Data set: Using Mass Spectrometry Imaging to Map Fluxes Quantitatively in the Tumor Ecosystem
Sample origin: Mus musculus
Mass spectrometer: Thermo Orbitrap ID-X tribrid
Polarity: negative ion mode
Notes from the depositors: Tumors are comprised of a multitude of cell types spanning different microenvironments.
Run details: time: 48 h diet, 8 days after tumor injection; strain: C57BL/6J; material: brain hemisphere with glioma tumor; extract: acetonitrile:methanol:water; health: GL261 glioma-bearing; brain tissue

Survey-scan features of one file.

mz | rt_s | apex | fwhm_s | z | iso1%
127.076 | 110 | 3.8e3 | 6 | - | -
175.061 | 110 | 3.3e3 | 9 | - | -
161.045 | 110 | 3.3e3 | 13 | - | -
161.082 | 110 | 3.0e3 | 7 | - | -
203.092 | 110 | 3.0e3 | 7 | - | -
178.051 | 110 | 3.0e3 | 13 | - | -
125.900 | 110 | 2.8e3 | 13 | - | -
215.092 | 110 | 2.2e3 | 11 | - | -
236.005 | 112 | 3.2e4 | 5 | - | -
190.051 | 112 | 2.1e4 | 7 | - | -
75.009 | 112 | 2.1e4 | 7 | - | -
179.035 | 112 | 2.0e4 | 5 | - | -
204.065 | 112 | 1.9e4 | 5 | - | -
484.259 | 112 | 1.8e4 | 11 | - | -
134.036 | 112 | 1.6e4 | 7 | - | -
94.039 | 112 | 1.6e4 | 15 | - | -
73.029 | 112 | 1.6e4 | 9 | - | -
122.044 | 112 | 1.4e4 | 5 | - | -
117.056 | 112 | 1.3e4 | 9 | - | -
136.054 | 112 | 9.6e3 | 7 | - | -
159.030 | 112 | 8.0e3 | 9 | - | -
101.061 | 112 | 6.9e3 | 20 | - | -
132.011 | 112 | 6.8e3 | 7 | - | -
141.019 | 112 | 6.7e3 | 9 | - | -
133.050 | 112 | 6.1e3 | 7 | - | -
130.023 | 112 | 5.6e3 | 5 | - | -
113.024 | 112 | 5.2e3 | 9 | - | -
173.082 | 112 | 5.2e3 | 7 | - | -
131.071 | 112 | 4.9e3 | 7 | - | -
98.025 | 112 | 4.9e3 | 13 | - | -
173.045 | 112 | 4.9e3 | 7 | - | -
113.035 | 112 | 4.7e3 | 5 | - | -
87.008 | 112 | 4.5e3 | 5 | - | -
72.993 | 112 | 4.1e3 | 9 | - | -
143.071 | 112 | 3.7e3 | 5 | - | -
97.029 | 112 | 3.6e3 | 11 | - | -
99.020 | 112 | 3.5e3 | 17 | - | -
80.965 | 112 | 3.2e3 | 19 | - | -
171.139 | 112 | 2.7e3 | 18 | - | -
99.045 | 112 | 2.1e3 | 15 | - | -
175.097 | 112 | 2.0e3 | 11 | - | -
126.905 | 113 | 2.3e4 | 35 | - | -
117.019 | 113 | 1.2e4 | 7 | - | -
168.024 | 113 | 1.2e4 | 7 | - | -
485.265 | 113 | 1.1e4 | 7 | 2 | 72
189.004 | 113 | 9.8e3 | 9 | - | -
77.970 | 113 | 8.1e3 | 30 | - | -
130.931 | 113 | 7.0e3 | 7 | - | -
378.242 | 113 | 6.0e3 | 7 | - | -
489.279 | 113 | 5.8e3 | 7 | - | -
78.959 | 113 | 5.7e3 | 22 | - | -
78.967 | 113 | 5.2e3 | 16 | - | -
163.025 | 113 | 5.2e3 | 5 | - | -
101.942 | 113 | 5.1e3 | 7 | - | -
102.055 | 113 | 4.1e3 | 13 | - | -
140.986 | 113 | 4.0e3 | 9 | - | -
96.985 | 113 | 3.2e3 | 40 | - | -
96.970 | 113 | 3.0e3 | 22 | - | -
132.929 | 113 | 2.4e3 | 7 | - | -
134.894 | 113 | 2.4e3 | 15 | - | -
722.353 | 113 | 2.3e3 | 14 | - | -
166.018 | 115 | 2.1e4 | 5 | - | -
192.059 | 115 | 1.3e4 | 13 | - | -
191.055 | 115 | 1.1e4 | 11 | - | -
161.009 | 115 | 7.9e3 | 9 | - | -
167.021 | 115 | 6.3e3 | 9 | - | -
130.051 | 115 | 5.9e3 | 11 | - | -
135.068 | 115 | 5.7e3 | 7 | - | -
181.050 | 115 | 4.1e3 | 16 | - | -
168.025 | 117 | 2.6e4 | 7 | - | -
281.099 | 117 | 6.6e3 | 7 | - | -
235.954 | 117 | 3.8e3 | 7 | - | -
105.047 | 119 | 4.7e3 | 11 | - | -
92.022 | 119 | 2.8e3 | 9 | - | -
107.053 | 121 | 5.1e3 | 14 | - | -
118.031 | 121 | 2.4e3 | 6 | - | -
339.927 | 121 | 2.1e3 | 7 | - | -
400.055 | 121 | 1.9e3 | 11 | - | -
88.041 | 122 | 2.2e4 | 9 | - | -
92.042 | 122 | 4.4e3 | 18 | - | -
92.024 | 122 | 3.7e3 | 22 | - | -
74.991 | 124 | 2.0e3 | 14 | - | -
189.056 | 126 | 2.9e4 | 11 | - | -
94.979 | 126 | 2.1e4 | 18 | - | -
111.020 | 126 | 1.3e4 | 7 | - | -
173.496 | 126 | 1.1e4 | 14 | - | -
92.038 | 126 | 7.3e3 | 27 | - | -
92.028 | 126 | 6.8e3 | 7 | - | -
188.045 | 126 | 5.0e3 | 18 | - | -
92.056 | 126 | 3.8e3 | 26 | - | -
92.088 | 126 | 2.5e3 | 18 | - | -
89.028 | 126 | 2.3e3 | 27 | - | -
89.018 | 126 | 2.3e3 | 20 | - | -
114.030 | 128 | 1.9e4 | 7 | - | -
227.033 | 128 | 1.0e4 | 16 | - | -
89.022 | 128 | 6.0e3 | 7 | - | -
270.977 | 128 | 5.4e3 | 13 | - | -
92.012 | 128 | 4.3e3 | 20 | - | -
187.049 | 128 | 2.9e3 | 11 | - | -
273.986 | 130 | 2.4e4 | 9 | - | -
